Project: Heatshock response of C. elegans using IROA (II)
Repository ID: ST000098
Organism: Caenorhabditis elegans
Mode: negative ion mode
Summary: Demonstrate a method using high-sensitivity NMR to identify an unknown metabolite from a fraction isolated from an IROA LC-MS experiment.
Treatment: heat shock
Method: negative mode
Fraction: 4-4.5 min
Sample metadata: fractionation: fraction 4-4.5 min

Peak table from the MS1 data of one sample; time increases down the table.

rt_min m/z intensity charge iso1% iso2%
12.11 351.1761 2.5e4 - - -
12.13 113.9260 8.3e4 - - -
12.13 692.9424 5.0e4 - - -
12.13 283.2268 3.4e4 - - -
12.13 114.9337 3.0e4 - - -
12.15 116.9206 1.8e5 - - -
12.15 409.3310 7.6e4 1 23 -
12.15 145.9231 5.7e4 - - -
12.15 307.1939 5.5e4 - - -
12.15 134.8942 3.4e4 - - -
12.15 614.8858 3.1e4 - - -
12.17 119.9239 9.6e4 - - -
12.17 198.8965 6.7e4 - - -
12.17 321.2092 4.1e4 - - -
12.17 525.3009 2.9e4 - - -
12.17 192.9281 2.2e4 - - -
12.19 142.9285 2.5e4 - - -
12.21 337.2043 6.7e5 1 18 -
12.21 492.3079 1.6e5 - - -
12.21 112.9820 1.2e5 - - -
12.21 285.2425 3.6e4 - - -
12.23 493.3114 1.6e5 - - -
12.23 494.3146 8.7e4 1 37 -
12.23 262.1439 4.1e4 - - -
12.23 339.2528 2.7e4 - - -
12.25 506.2869 7.1e4 - - -
12.25 507.2900 6.5e4 - - -
12.25 508.2936 3.9e4 - - -
12.25 528.3610 3.2e4 - - -
12.25 527.3570 3.1e4 - - -
12.25 820.6537 2.1e4 - - -
12.27 117.9188 5.3e4 - - -
12.29 293.2110 4.9e4 - - -
12.29 327.2530 2.3e4 - - -
12.31 742.9382 4.1e4 - - -
12.31 120.9221 2.9e4 - - -
12.33 514.3813 8.4e4 - - -
12.33 257.2113 7.2e4 - - -
12.33 112.9748 6.9e4 - - -
12.33 118.0409 6.8e4 - - -
